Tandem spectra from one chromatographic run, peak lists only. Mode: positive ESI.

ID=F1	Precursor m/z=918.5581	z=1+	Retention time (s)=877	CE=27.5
91.950,39
167.980,16
479.911,9
850.573,100
//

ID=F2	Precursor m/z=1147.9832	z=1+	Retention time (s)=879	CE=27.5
91.951,62
92.914,18
150.957,18
439.743,20
553.459,22
617.516,100
745.558,22
863.065,19
//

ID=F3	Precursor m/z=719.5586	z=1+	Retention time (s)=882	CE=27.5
91.953,56
114.922,12
138.137,12
184.074,53
505.212,13
653.640,14
670.207,16
702.551,14
719.563,100
//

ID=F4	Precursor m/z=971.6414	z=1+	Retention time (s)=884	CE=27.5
86.097,26
91.948,6
91.953,12
99.912,4
146.982,9
310.682,4
367.347,4
395.062,4
652.601,100
754.318,4
776.481,5
776.597,69
835.664,15
896.772,5
//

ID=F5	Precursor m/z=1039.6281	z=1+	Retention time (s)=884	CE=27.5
86.097,23
91.953,18
146.983,6
652.603,100
776.595,91
835.669,36
//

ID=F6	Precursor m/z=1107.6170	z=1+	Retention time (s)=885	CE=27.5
82.044,9
86.097,8
89.905,7
91.953,35
160.173,8
188.832,9
197.945,9
205.810,9
324.110,8
643.279,9
652.601,100
655.368,10
776.593,76
835.660,28
//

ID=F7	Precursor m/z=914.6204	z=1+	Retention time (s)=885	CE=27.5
86.097,37
91.950,87
146.982,75
174.915,19
244.995,19
276.258,20
334.743,18
663.567,74
779.398,24
787.563,100
//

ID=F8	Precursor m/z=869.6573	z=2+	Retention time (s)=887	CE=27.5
129.286,10
129.967,10
148.217,13
184.074,100
188.077,15
198.849,15
269.061,18
334.360,18
355.971,18
361.676,20
389.922,19
655.401,22
728.526,23
1465.945,25
//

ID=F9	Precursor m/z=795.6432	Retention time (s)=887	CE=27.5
60.081,2
64.888,1
76.935,1
76.944,1
86.097,4
91.954,4
104.108,3
125.000,2
184.074,100
185.078,5
264.270,6
298.811,2
507.266,1
736.574,2
//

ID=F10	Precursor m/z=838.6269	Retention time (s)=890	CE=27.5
86.097,38
87.100,8
91.947,3
91.952,9
146.982,38
147.987,3
148.986,5
184.074,40
615.618,3
653.608,25
654.608,39
655.614,100
778.599,7
779.606,42
//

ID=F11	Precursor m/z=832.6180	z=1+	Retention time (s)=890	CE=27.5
86.097,44
91.950,96
146.983,45
184.075,100
240.820,25
280.715,24
285.304,28
361.276,45
572.687,30
577.055,26
588.435,29
602.546,26
649.520,43
760.746,25
//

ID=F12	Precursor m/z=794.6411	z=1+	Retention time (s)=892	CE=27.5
57.034,2
59.056,1
71.086,2
85.102,2
86.097,4
91.949,5
184.074,100
264.270,6
356.834,2
695.959,2
//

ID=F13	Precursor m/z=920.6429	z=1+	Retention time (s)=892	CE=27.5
86.097,25
91.948,28
91.954,62
113.088,14
131.964,10
146.982,23
422.674,13
652.601,100
776.595,78
835.663,14
//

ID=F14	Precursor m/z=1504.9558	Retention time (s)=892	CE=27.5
126.056,21
138.056,18
144.066,17
186.077,49
187.081,13
204.087,100
205.091,26
206.092,13
252.270,10
264.269,50
265.272,28
290.086,12
364.540,10
776.587,10
//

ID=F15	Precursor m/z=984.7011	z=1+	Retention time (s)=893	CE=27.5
91.950,55
120.966,43
164.009,41
405.821,18
456.073,18
481.463,17
603.532,43
613.452,17
625.521,100
723.493,47
807.999,16
//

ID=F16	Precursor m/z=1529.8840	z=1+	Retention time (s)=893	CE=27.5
110.758,22
139.897,18
198.239,22
297.134,20
313.872,23
352.062,46
484.887,21
543.657,24
574.499,22
739.005,23
1199.807,50
1200.821,100
//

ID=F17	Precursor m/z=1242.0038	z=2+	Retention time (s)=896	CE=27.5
198.089,2
271.326,2
278.481,2
300.746,2
469.408,2
652.603,100
652.713,4
653.607,31
776.595,98
777.597,28
835.670,45
835.821,4
836.672,16
1653.412,4
//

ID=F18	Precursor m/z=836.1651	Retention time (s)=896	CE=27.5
86.097,32
91.951,9
123.080,2
146.982,30
301.739,2
516.403,2
531.754,2
574.498,2
612.607,4
652.603,100
653.606,37
776.596,26
777.598,9
//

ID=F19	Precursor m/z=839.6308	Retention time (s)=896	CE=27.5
86.097,38
91.950,24
146.982,100
147.986,7
184.074,84
206.868,7
279.054,6
402.015,7
424.013,8
634.585,18
654.607,15
656.561,36
780.581,18
805.592,8
//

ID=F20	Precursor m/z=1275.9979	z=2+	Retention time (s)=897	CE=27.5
183.530,4
550.790,6
652.603,94
653.609,23
776.595,100
777.598,25
835.669,65
836.675,20
1599.503,7
2478.222,7
//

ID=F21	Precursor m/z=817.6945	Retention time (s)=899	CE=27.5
86.097,4
91.952,1
125.000,1
184.074,100
185.078,15
186.079,3
//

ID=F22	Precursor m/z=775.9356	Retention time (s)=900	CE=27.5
91.058,7
91.951,14
167.056,22
184.074,100
185.078,12
225.044,23
226.044,11
227.041,12
239.095,27
240.097,19
241.092,19
299.062,8
301.060,11
352.063,10
//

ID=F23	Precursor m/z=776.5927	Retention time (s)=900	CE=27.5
91.950,40
146.983,18
167.056,25
184.074,100
185.077,15
225.043,24
227.042,19
239.096,39
240.097,15
241.094,26
300.066,14
301.062,17
352.063,16
652.602,41
//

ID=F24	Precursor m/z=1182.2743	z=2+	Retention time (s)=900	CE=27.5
188.370,9
214.662,10
226.654,10
306.304,11
562.536,15
599.021,16
652.597,100
776.598,70
777.605,26
835.673,38
1199.810,73
1200.816,35
1510.858,17
1528.904,17
//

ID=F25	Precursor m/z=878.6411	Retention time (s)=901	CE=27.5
76.939,3
86.097,29
87.100,3
91.950,10
91.956,5
104.108,4
146.982,18
184.074,67
185.078,13
626.587,14
627.590,100
750.579,7
751.583,66
810.666,12
//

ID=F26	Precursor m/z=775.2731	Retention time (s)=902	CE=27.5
91.058,5
167.056,14
184.074,100
185.078,7
221.086,4
225.043,14
226.045,8
227.042,5
239.096,25
240.096,12
241.093,11
299.064,9
300.063,6
301.062,6
//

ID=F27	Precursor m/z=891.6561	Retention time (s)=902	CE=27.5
73.049,7
86.097,21
91.949,29
138.140,10
146.982,12
184.074,100
185.078,16
186.074,10
193.901,8
470.040,10
501.604,10
626.590,77
750.580,63
809.649,20
//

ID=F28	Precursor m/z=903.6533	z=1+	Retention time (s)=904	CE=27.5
78.013,2
86.097,21
91.952,16
146.982,15
153.142,2
184.075,7
196.247,2
377.011,2
408.306,2
652.603,100
690.161,2
763.371,2
776.595,50
835.665,12
//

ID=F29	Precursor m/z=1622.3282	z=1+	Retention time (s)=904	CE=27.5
146.982,24
198.089,11
407.487,8
626.587,95
627.590,52
652.601,100
653.609,51
750.578,79
751.586,45
776.593,63
777.599,39
809.659,31
835.670,22
836.673,21
//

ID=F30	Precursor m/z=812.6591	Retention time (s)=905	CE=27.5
57.070,3
71.086,4
83.086,3
86.097,33
95.086,4
146.982,100
184.074,23
188.010,3
469.271,3
607.568,20
627.592,4
628.597,4
629.552,26
753.561,10
//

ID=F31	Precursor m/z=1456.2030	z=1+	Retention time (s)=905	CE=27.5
378.065,20
508.426,18
516.195,17
600.853,16
626.584,58
652.603,100
692.024,17
750.572,47
770.369,19
776.596,46
876.620,17
1036.547,19
//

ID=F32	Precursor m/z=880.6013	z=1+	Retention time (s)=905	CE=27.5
86.097,33
91.948,9
91.954,11
146.982,100
184.074,17
239.180,6
325.791,6
607.564,20
629.547,49
639.274,6
686.811,7
753.541,37
786.024,6
812.613,27
//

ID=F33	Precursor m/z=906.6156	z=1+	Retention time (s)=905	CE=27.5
76.965,17
86.097,33
91.949,39
93.024,16
146.982,100
373.302,18
419.248,15
435.676,17
655.567,64
779.543,22
812.443,19
833.510,20
//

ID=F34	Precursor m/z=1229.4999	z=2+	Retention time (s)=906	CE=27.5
222.093,27
311.597,28
410.195,29
584.217,33
626.587,71
652.607,100
750.585,56
776.603,92
809.659,64
827.932,35
830.165,41
835.674,52
954.309,41
1958.400,47
//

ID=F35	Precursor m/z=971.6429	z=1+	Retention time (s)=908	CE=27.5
86.097,20
88.904,16
91.950,56
146.983,25
270.148,14
300.109,13
463.993,13
600.743,15
652.603,100
776.592,60
823.129,18
835.657,21
//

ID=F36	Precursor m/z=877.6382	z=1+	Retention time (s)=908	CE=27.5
71.073,2
86.097,28
91.951,4
146.982,17
184.074,39
185.077,4
364.360,2
586.591,2
604.603,2
626.587,100
626.676,2
750.580,68
750.775,1
809.655,15
//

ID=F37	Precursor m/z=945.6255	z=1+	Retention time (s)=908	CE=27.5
86.097,21
88.975,3
91.951,12
146.982,13
149.099,3
195.031,3
198.181,3
296.068,3
570.348,4
626.489,6
626.588,100
653.366,4
750.582,64
809.646,15
//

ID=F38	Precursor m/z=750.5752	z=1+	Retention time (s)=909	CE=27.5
58.906,7
91.948,19
91.954,21
97.992,8
111.094,8
117.974,9
146.982,28
177.977,9
184.074,14
244.190,10
273.904,8
626.589,100
688.121,13
750.575,12
//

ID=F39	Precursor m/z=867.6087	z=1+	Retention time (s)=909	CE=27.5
86.097,32
91.951,66
146.983,34
152.910,11
184.074,62
319.197,11
580.987,12
626.588,100
651.735,12
740.110,14
750.584,74
809.647,31
//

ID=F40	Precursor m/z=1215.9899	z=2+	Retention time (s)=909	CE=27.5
370.256,23
499.189,25
626.589,100
627.594,53
652.607,32
750.582,86
751.587,79
776.600,66
809.657,76
810.659,55
835.670,41
1348.972,31
1646.720,32
1939.927,34
//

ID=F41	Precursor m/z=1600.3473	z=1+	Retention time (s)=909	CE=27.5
146.982,22
165.044,11
184.074,100
312.147,12
406.369,12
550.840,15
626.589,55
627.588,32
677.126,16
750.585,36
809.666,21
810.663,20
901.126,16
//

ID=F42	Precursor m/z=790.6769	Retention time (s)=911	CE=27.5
86.097,3
125.000,1
184.074,100
185.077,4
186.078,3
//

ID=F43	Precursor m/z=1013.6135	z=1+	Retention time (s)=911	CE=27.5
86.097,20
91.949,20
91.955,11
123.944,6
146.982,11
228.145,7
238.015,7
242.873,7
361.195,8
626.586,100
654.558,14
750.579,97
809.654,43
//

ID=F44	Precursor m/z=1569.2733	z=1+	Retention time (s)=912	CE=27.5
134.747,6
162.059,8
173.471,7
184.074,100
205.115,8
243.543,8
275.004,9
285.575,8
292.407,11
363.794,11
587.429,11
626.591,14
1101.982,12
1272.928,17
//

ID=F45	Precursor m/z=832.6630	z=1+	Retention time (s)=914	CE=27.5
86.097,1
91.951,2
184.076,1
208.162,1
652.603,1
670.618,1
832.666,100
//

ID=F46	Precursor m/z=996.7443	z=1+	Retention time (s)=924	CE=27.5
71.086,49
85.101,67
91.950,79
198.972,27
219.175,54
275.970,30
299.697,29
432.867,27
442.987,28
637.551,100
802.571,40
//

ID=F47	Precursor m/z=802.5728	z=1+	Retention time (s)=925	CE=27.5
91.951,13
124.939,4
167.980,16
184.074,100
185.078,16
185.991,7
186.079,7
191.151,3
406.736,3
439.825,3
556.168,3
672.912,3
802.574,45
//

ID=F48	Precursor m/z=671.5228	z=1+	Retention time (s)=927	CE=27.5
91.949,8
91.955,9
380.379,4
446.667,5
473.324,6
529.391,6
541.388,4
567.437,11
585.445,12
611.451,5
615.459,15
671.525,100
//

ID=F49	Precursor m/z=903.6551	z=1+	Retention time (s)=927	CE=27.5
63.025,2
85.092,3
86.097,20
89.102,3
91.948,5
91.953,8
146.982,13
184.074,17
652.602,100
652.711,4
776.595,56
835.672,17
//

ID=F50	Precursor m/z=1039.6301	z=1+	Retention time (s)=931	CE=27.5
86.097,15
91.948,28
91.954,43
129.918,9
133.086,9
138.120,9
146.982,10
543.414,11
652.603,95
753.976,12
776.594,100
835.679,39
//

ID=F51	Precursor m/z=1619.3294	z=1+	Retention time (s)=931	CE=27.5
146.981,25
196.395,23
276.658,24
434.587,30
652.604,100
653.610,86
776.594,63
777.600,66
870.864,29
1058.288,33
1130.240,30
1246.371,30
1258.352,31
1430.533,32
//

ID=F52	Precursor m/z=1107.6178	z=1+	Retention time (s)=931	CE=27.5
86.097,21
91.953,64
129.843,16
272.897,16
425.802,17
494.507,18
652.602,100
695.383,15
718.212,15
739.493,15
776.596,89
835.672,70
//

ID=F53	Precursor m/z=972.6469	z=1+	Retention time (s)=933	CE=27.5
71.984,10
86.097,19
91.949,33
91.955,20
114.879,10
146.983,13
267.124,12
503.773,11
652.601,22
653.607,100
777.597,57
836.666,17
//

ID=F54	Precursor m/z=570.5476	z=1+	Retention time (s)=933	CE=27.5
57.070,55
67.055,40
69.070,39
71.086,69
81.070,54
85.102,49
91.951,78
95.086,100
109.101,41
225.222,35
272.298,31
476.912,35
482.529,34
570.545,81
//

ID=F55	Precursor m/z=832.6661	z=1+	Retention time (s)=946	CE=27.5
76.888,3
91.947,5
91.953,11
124.025,3
164.009,3
184.075,9
568.587,4
609.781,3
649.519,3
832.667,100
//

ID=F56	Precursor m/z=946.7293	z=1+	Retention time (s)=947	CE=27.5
91.950,36
91.955,13
97.101,11
115.066,11
219.146,12
219.175,36
255.273,13
294.318,10
337.274,100
365.073,15
392.295,21
656.083,13
//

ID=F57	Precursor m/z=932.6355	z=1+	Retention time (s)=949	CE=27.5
69.040,15
86.097,27
91.950,53
146.982,100
443.212,15
604.290,16
637.835,15
659.595,27
681.578,52
805.571,25
864.643,27
//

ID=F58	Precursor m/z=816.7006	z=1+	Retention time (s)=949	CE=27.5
69.079,2
84.933,2
91.950,8
108.117,2
184.074,100
185.078,11
186.079,4
339.764,2
391.710,2
//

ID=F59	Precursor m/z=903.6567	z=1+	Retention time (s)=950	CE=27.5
86.097,29
91.952,36
146.982,10
184.074,93
652.604,100
686.088,10
713.166,11
776.597,55
//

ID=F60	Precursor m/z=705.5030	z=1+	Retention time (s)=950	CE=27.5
55.022,19
71.086,51
89.026,22
91.952,23
289.267,25
327.078,58
424.692,24
453.220,100
508.842,25
579.362,59
705.503,66
//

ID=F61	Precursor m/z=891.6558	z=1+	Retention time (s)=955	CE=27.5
63.945,2
64.947,2
84.955,5
86.097,22
91.952,10
146.982,18
640.602,100
764.595,70
790.287,3
823.675,16
//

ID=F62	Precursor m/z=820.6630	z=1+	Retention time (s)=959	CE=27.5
65.890,9
91.951,46
113.940,12
184.074,45
390.895,10
478.739,12
561.541,12
689.648,11
820.667,100
//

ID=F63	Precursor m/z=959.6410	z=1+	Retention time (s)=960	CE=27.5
86.097,16
91.949,14
92.873,3
146.982,17
188.798,3
192.119,4
203.058,3
433.852,4
640.603,100
715.101,4
764.595,53
779.331,4
823.663,16
//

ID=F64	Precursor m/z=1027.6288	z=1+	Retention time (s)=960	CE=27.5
86.097,17
91.949,17
91.955,10
146.981,6
297.843,5
319.382,5
468.427,7
632.762,5
640.601,100
764.594,76
823.667,40
//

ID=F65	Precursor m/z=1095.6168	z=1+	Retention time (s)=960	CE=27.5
86.076,7
86.097,26
91.947,12
91.954,32
101.917,8
146.982,15
193.824,8
370.107,8
640.602,100
733.233,10
764.596,98
823.671,45
//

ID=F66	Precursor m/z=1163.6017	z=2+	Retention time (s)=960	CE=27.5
193.827,6
208.948,6
231.777,5
260.013,5
276.717,5
362.179,7
381.276,8
444.636,7
640.600,54
655.846,7
764.596,82
823.667,100
1762.971,10
1782.648,11
//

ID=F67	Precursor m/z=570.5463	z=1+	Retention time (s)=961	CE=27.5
57.070,82
58.088,25
67.054,33
69.070,45
71.086,99
71.956,28
85.101,37
91.952,87
95.086,68
109.102,39
229.798,35
393.431,27
570.545,100
//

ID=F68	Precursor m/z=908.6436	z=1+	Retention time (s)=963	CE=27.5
86.097,30
91.949,36
91.955,20
104.079,11
331.250,11
338.800,12
640.602,100
764.598,74
823.671,21
//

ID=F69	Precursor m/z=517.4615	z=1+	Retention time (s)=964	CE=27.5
57.070,5
75.931,5
91.950,13
149.096,7
218.259,5
309.979,7
354.949,6
517.463,100
//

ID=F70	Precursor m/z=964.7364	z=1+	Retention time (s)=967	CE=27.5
91.951,100
124.086,18
163.071,17
605.553,86
652.783,23
673.680,21
828.582,20
//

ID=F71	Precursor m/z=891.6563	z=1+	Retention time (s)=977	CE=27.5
86.097,19
87.964,6
91.951,25
91.956,6
146.982,14
640.604,100
764.596,73
//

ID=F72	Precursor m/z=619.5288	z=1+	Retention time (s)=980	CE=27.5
64.972,10
91.950,28
166.060,11
250.255,13
264.271,50
265.274,39
619.528,100
//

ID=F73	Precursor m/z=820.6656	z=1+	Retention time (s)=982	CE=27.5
61.018,1
91.951,4
164.883,1
184.075,5
332.058,2
340.808,2
469.554,2
820.667,100
//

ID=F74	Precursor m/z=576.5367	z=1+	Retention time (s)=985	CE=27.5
78.013,37
91.950,100
267.744,34
450.502,29
//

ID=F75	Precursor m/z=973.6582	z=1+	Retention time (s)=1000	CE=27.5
86.097,20
91.952,13
128.912,3
146.982,17
157.090,3
314.302,3
411.721,3
464.145,3
554.379,3
615.537,3
654.617,100
778.612,71
837.678,12
872.105,3
//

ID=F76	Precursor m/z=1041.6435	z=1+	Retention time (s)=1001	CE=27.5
86.097,23
91.949,8
146.982,8
155.004,4
185.901,5
376.816,5
582.225,5
654.617,100
778.612,96
837.687,49
//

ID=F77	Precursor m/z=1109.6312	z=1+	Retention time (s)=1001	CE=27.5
86.097,16
91.949,26
91.955,17
208.934,7
277.918,7
466.333,7
467.404,9
500.483,7
614.620,8
649.234,8
654.617,89
778.610,100
837.688,54
892.718,9
//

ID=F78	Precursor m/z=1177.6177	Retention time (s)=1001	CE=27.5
86.097,41
91.954,37
146.983,15
516.759,15
654.618,92
724.222,13
778.610,100
789.277,14
809.552,13
837.678,61
868.547,14
1025.338,15
//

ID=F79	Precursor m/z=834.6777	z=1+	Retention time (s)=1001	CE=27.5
91.949,22
164.009,6
184.074,32
237.917,5
274.144,6
339.054,5
588.619,7
671.638,8
834.683,100
//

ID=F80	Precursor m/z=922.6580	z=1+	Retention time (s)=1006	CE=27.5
86.097,26
91.951,27
107.009,5
146.983,10
179.927,6
184.075,22
648.123,7
651.375,8
654.618,100
778.613,64
837.682,21
854.598,9
//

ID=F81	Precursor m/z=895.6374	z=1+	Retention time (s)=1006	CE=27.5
86.097,30
91.949,19
146.982,15
184.074,19
236.071,6
335.213,5
354.111,5
578.319,6
654.619,100
778.612,81
837.678,18
//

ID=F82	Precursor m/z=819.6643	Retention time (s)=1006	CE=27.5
86.097,6
91.949,4
91.955,3
125.000,2
153.113,1
171.220,1
184.074,100
185.077,24
186.078,20
187.082,5
387.386,1
658.933,2
//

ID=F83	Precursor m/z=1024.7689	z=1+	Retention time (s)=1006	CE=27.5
71.086,73
85.101,81
86.096,40
91.949,94
91.955,69
116.094,41
153.804,36
219.175,81
229.841,36
243.176,36
361.273,41
468.518,37
665.581,100
853.940,48
//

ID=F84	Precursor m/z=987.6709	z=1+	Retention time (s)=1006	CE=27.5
86.097,13
91.950,28
129.982,9
146.982,17
381.883,8
460.686,10
654.618,100
778.610,73
837.682,18
930.516,10
//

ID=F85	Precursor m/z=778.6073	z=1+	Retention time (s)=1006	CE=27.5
88.110,10
91.953,40
92.001,12
101.983,10
126.886,11
146.982,48
184.075,23
227.040,10
525.820,13
654.619,100
//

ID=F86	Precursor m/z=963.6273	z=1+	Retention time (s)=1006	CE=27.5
86.097,29
91.950,51
140.858,11
146.982,11
184.074,31
277.826,13
297.850,12
530.951,12
536.826,11
654.620,100
656.175,11
778.611,74
837.683,12
845.371,12
//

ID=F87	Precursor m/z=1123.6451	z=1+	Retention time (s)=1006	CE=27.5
86.097,31
91.951,67
104.012,12
476.024,17
506.311,16
654.616,95
778.611,100
837.676,52
1087.688,16
//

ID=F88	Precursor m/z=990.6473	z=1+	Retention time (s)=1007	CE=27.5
76.872,13
86.097,38
91.943,15
91.954,60
146.982,15
248.005,16
397.789,16
443.270,18
468.310,18
570.613,17
654.616,100
778.606,59
837.676,42
854.595,29
//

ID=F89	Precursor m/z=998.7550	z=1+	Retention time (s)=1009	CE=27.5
78.066,17
81.070,25
91.948,37
91.954,57
119.856,17
133.101,18
201.094,19
203.179,24
219.175,72
258.867,19
335.331,31
361.275,100
420.324,51
817.452,19
//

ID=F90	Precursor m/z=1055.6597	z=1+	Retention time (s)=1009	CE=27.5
79.937,12
83.075,12
86.097,29
91.949,45
91.955,28
362.960,14
394.142,13
654.622,98
712.714,13
778.615,100
837.690,66
//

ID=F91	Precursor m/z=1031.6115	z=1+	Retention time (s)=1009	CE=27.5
71.883,11
79.028,14
91.950,63
124.005,12
266.738,13
518.013,13
570.441,14
654.621,100
778.615,79
837.679,50
//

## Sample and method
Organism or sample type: Mus musculus
Instrument: Thermo Q Exactive Orbitrap
Medium: high-fat diet
Treatment: vehicle
Material: blood plasma
This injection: sample source: Plasma; diet: HFD; chromatography: Reversed phase; Thermo Acclaim C30 (150 x 2.1mm,3um)
Dataset: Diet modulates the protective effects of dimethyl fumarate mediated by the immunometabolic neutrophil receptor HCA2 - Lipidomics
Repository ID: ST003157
